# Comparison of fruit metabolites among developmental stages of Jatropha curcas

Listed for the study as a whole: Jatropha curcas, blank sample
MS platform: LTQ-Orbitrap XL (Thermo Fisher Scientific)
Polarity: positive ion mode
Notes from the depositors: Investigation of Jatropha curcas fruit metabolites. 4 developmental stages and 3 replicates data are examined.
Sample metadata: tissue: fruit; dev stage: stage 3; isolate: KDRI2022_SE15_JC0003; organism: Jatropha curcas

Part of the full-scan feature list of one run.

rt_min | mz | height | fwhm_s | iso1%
22.22 | 713.083 | 8.8e4 | 8 | -
22.22 | 264.533 | 4.6e4 | 10 | -
22.22 | 313.069 | 4.1e4 | 8 | -
22.24 | 873.058 | 4.7e4 | 19 | 40
22.24 | 858.980 | 4.7e4 | 21 | -
22.24 | 433.134 | 3.7e4 | 8 | -
22.27 | 974.138 | 2.0e5 | 21 | -
22.27 | 509.554 | 5.3e4 | 14 | 49
22.27 | 797.084 | 4.6e4 | 17 | -
22.30 | 977.087 | 1.3e5 | 21 | -
22.30 | 153.018 | 1.1e5 | 24 | 9
22.30 | 979.065 | 9.1e4 | 21 | 58
22.33 | 477.703 | 3.8e4 | 7 | -
22.36 | 813.078 | 3.8e5 | 18 | 48
22.36 | 1000.127 | 1.5e5 | 16 | 49
22.36 | 235.175 | 7.4e4 | 48 | -
22.36 | 1138.122 | 6.9e4 | 25 | 57
22.42 | 426.233 | 3.0e5 | 7 | 16
22.42 | 462.698 | 1.3e5 | 7 | 69
22.42 | 659.361 | 6.7e4 | 9 | -
22.42 | 295.102 | 4.7e4 | 13 | -
22.42 | 224.080 | 4.3e4 | 9 | -
22.42 | 535.270 | 4.2e4 | 38 | 75
22.45 | 619.093 | 1.1e5 | 13 | 17
22.48 | 933.063 | 1.4e5 | 11 | 48
22.48 | 1120.111 | 4.0e4 | 9 | 48
22.51 | 533.259 | 1.2e5 | 10 | -
22.55 | 252.087 | 7.4e4 | 8 | -
22.58 | 1124.143 | 1.8e5 | 30 | 56
22.58 | 465.103 | 1.2e5 | 11 | 27
22.58 | 534.936 | 4.6e4 | 24 | -
22.64 | 579.171 | 1.9e5 | 9 | 27
22.64 | 1011.095 | 1.2e5 | 9 | 49
22.64 | 1198.143 | 4.2e4 | 9 | 87
22.67 | 511.224 | 6.1e4 | 7 | -
22.67 | 505.264 | 5.9e4 | 9 | -
22.67 | 297.040 | 5.8e4 | 174 | -
22.67 | 373.222 | 4.4e4 | 9 | -
22.67 | 816.354 | 4.1e4 | 9 | 111
22.70 | 973.117 | 1.5e5 | 7 | 41
22.70 | 1160.164 | 8.8e4 | 9 | 51
22.70 | 235.175 | 5.5e4 | 32 | -
22.70 | 563.933 | 4.2e4 | 17 | -
22.70 | 548.597 | 3.7e4 | 19 | -
22.74 | 516.201 | 1.7e5 | 7 | 19
22.74 | 414.233 | 4.0e4 | 13 | -
22.77 | 245.175 | 5.7e4 | 11 | -
22.80 | 145.050 | 2.9e5 | 9 | -
22.80 | 435.092 | 1.8e5 | 9 | 21
22.80 | 309.097 | 1.6e5 | 7 | 12
22.80 | 443.097 | 9.0e4 | 13 | 28
22.80 | 496.145 | 5.5e4 | 11 | -
22.80 | 327.107 | 5.5e4 | 9 | -
22.80 | 622.140 | 5.3e4 | 9 | -
22.80 | 147.044 | 4.7e4 | 9 | -
22.80 | 412.202 | 3.7e4 | 30 | -
22.83 | 811.063 | 8.9e4 | 11 | 36
22.83 | 998.111 | 4.4e4 | 11 | 49
22.86 | 601.119 | 1.1e5 | 9 | 28
22.86 | 437.182 | 6.1e4 | 8 | -
22.86 | 235.176 | 5.2e4 | 15 | -
22.89 | 742.125 | 3.2e5 | 11 | 37
22.89 | 847.120 | 6.5e4 | 22 | 39
22.89 | 179.013 | 6.2e4 | 215 | -
22.89 | 683.303 | 5.6e4 | 9 | 96
22.92 | 130.008 | 2.5e5 | 146 | -
22.92 | 569.187 | 2.4e5 | 8 | 30
22.92 | 512.712 | 7.5e4 | 9 | 53
22.92 | 585.124 | 5.5e4 | 8 | -
22.92 | 271.165 | 5.2e4 | 11 | -
22.98 | 618.290 | 4.2e5 | 9 | 64
22.98 | 1110.164 | 8.1e4 | 17 | 61
23.02 | 923.115 | 1.6e5 | 19 | 47
23.02 | 323.113 | 8.0e4 | 11 | -
23.02 | 1011.095 | 4.5e4 | 13 | -
23.05 | 437.144 | 3.4e5 | 9 | 24
23.05 | 331.154 | 1.4e5 | 9 | 16
23.05 | 617.282 | 1.4e5 | 8 | 61
23.05 | 540.244 | 6.2e4 | 9 | -
23.05 | 470.732 | 4.7e4 | 8 | 67
23.08 | 145.050 | 3.2e5 | 43 | -
23.11 | 176.013 | 1.0e5 | 307 | -
23.11 | 378.045 | 3.7e4 | 48 | -
23.14 | 235.185 | 7.7e4 | 69 | -
23.14 | 235.175 | 7.3e4 | 28 | -
23.14 | 801.080 | 4.0e4 | 11 | -
23.17 | 538.228 | 1.3e5 | 7 | 31
23.17 | 341.138 | 1.2e5 | 9 | -
23.17 | 235.096 | 4.8e4 | 9 | -
23.17 | 303.014 | 4.1e4 | 18 | -
23.23 | 435.129 | 3.7e5 | 14 | 24
23.23 | 520.232 | 1.5e5 | 14 | -
23.23 | 1157.335 | 1.2e5 | 7 | -
23.23 | 339.107 | 6.6e4 | 9 | -
23.23 | 177.055 | 4.6e4 | 7 | -
23.26 | 305.066 | 1.7e5 | 9 | 12
23.26 | 799.099 | 4.1e4 | 20 | 44
23.35 | 411.700 | 8.7e4 | 103 | -
23.35 | 373.222 | 6.2e4 | 9 | -
23.35 | 415.448 | 5.4e4 | 9 | 32
23.35 | 211.169 | 4.5e4 | 9 | -
23.38 | 547.145 | 1.6e5 | 10 | 20
23.38 | 151.039 | 6.0e4 | 234 | -
23.38 | 235.169 | 4.5e4 | 13 | -
23.45 | 1002.142 | 2.9e5 | 15 | 44
23.45 | 251.034 | 1.3e5 | 233 | -
23.45 | 1131.080 | 4.6e4 | 22 | 69
23.45 | 145.035 | 3.8e4 | 158 | -
23.48 | 199.029 | 2.5e5 | 409 | -
23.48 | 411.951 | 7.4e4 | 86 | -
23.48 | 236.165 | 5.9e4 | 252 | -
23.48 | 235.174 | 5.8e4 | 47 | -
23.48 | 1055.079 | 4.1e4 | 15 | 42
23.48 | 505.040 | 3.9e4 | 15 | 54
23.54 | 171.035 | 9.2e4 | 303 | -
23.54 | 227.164 | 5.7e4 | 15 | -
23.57 | 153.127 | 9.4e4 | 9 | -
23.57 | 350.217 | 5.4e4 | 9 | -
23.57 | 391.175 | 4.3e4 | 9 | -
23.57 | 333.191 | 3.9e4 | 11 | -
23.60 | 361.164 | 5.3e4 | 9 | -
23.63 | 251.185 | 6.2e4 | 26 | -
23.63 | 331.154 | 5.5e4 | 11 | -
23.63 | 834.909 | 4.8e4 | 43 | -
23.67 | 163.075 | 8.8e4 | 11 | -
23.67 | 273.167 | 3.8e4 | 23 | -
23.70 | 179.064 | 4.3e4 | 193 | -
23.73 | 293.102 | 7.9e4 | 10 | -
23.76 | 843.088 | 4.1e4 | 13 | 34
23.76 | 209.154 | 3.8e4 | 11 | -
23.79 | 211.169 | 4.0e5 | 8 | 10
23.79 | 395.204 | 6.5e4 | 8 | -
23.79 | 226.601 | 4.1e4 | 8 | -
23.79 | 443.185 | 3.7e4 | 8 | -
23.86 | 225.088 | 3.6e4 | 8 | -
23.89 | 428.249 | 1.8e5 | 10 | -
23.89 | 295.102 | 4.4e4 | 8 | -
23.92 | 145.050 | 2.8e5 | 83 | -
23.92 | 551.853 | 9.2e4 | 337 | -
23.92 | 148.019 | 4.2e4 | 269 | -
23.95 | 177.034 | 3.4e5 | 8 | -
23.95 | 331.154 | 4.6e4 | 9 | -
24.01 | 172.153 | 4.8e4 | 256 | -
24.04 | 177.034 | 3.7e5 | 36 | -
24.04 | 289.164 | 1.1e5 | 11 | 16
24.04 | 908.116 | 5.4e4 | 13 | -
24.04 | 306.191 | 4.1e4 | 9 | -
24.08 | 417.118 | 3.0e5 | 9 | 25
24.08 | 940.142 | 2.3e5 | 15 | 53
24.08 | 241.204 | 1.0e5 | 9 | 22
24.08 | 153.018 | 3.8e4 | 15 | -
24.11 | 428.249 | 1.9e5 | 9 | 21
24.11 | 885.378 | 7.5e4 | 7 | 46
24.11 | 295.102 | 4.9e4 | 9 | -
24.11 | 225.088 | 3.8e4 | 8 | -
24.14 | 171.149 | 3.9e5 | 369 | -
24.14 | 201.008 | 7.3e4 | 702 | -
24.17 | 433.113 | 1.2e5 | 11 | 23
24.17 | 564.268 | 4.0e4 | 52 | -
24.23 | 293.102 | 6.6e4 | 9 | -
24.29 | 818.412 | 2.2e5 | 886 | 47
24.29 | 299.076 | 9.9e4 | 11 | -
24.29 | 586.119 | 7.3e4 | 9 | 32
24.35 | 811.063 | 3.6e5 | 11 | 41
24.35 | 998.111 | 1.5e5 | 13 | 42
24.35 | 235.175 | 6.8e4 | 60 | -
24.39 | 174.128 | 5.4e4 | 816 | -
24.42 | 305.066 | 9.8e4 | 9 | -
24.42 | 235.186 | 6.8e4 | 81 | -
24.42 | 419.191 | 4.5e4 | 36 | -
24.48 | 585.124 | 9.0e4 | 9 | -
24.51 | 275.091 | 1.9e5 | 9 | -
24.51 | 185.081 | 1.3e5 | 11 | -
24.57 | 587.103 | 3.0e5 | 9 | 27
24.61 | 774.151 | 1.2e5 | 9 | 42
24.61 | 192.061 | 5.5e4 | 427 | -
24.64 | 534.936 | 5.8e4 | 9 | -
24.64 | 419.442 | 4.3e4 | 11 | 29
24.64 | 131.052 | 4.3e4 | 172 | -
24.64 | 415.699 | 4.1e4 | 11 | -
24.70 | 439.069 | 9.2e4 | 8 | 24
24.70 | 173.030 | 8.9e4 | 472 | -
24.70 | 235.186 | 6.9e4 | 54 | -
24.70 | 130.159 | 6.6e4 | 15 | -
24.73 | 131.086 | 4.5e4 | 9 | -
24.76 | 235.175 | 6.4e4 | 47 | -
24.79 | 341.232 | 3.1e5 | 11 | 23
24.79 | 323.222 | 9.3e4 | 11 | 21
24.79 | 496.195 | 7.1e4 | 7 | 52
24.82 | 111.020 | 8.4e4 | 84 | -
24.82 | 282.021 | 4.9e4 | 206 | -
24.82 | 435.128 | 4.7e4 | 7 | -
24.85 | 113.964 | 5.3e4 | 177 | -
24.85 | 739.114 | 4.9e4 | 9 | 45
24.89 | 130.050 | 5.4e4 | 281 | -
24.89 | 433.113 | 4.0e4 | 13 | -
24.92 | 479.203 | 1.0e5 | 9 | 53
24.92 | 753.093 | 5.1e4 | 11 | -
24.95 | 182.985 | 1.0e5 | 278 | -
25.01 | 145.050 | 2.5e5 | 272 | -
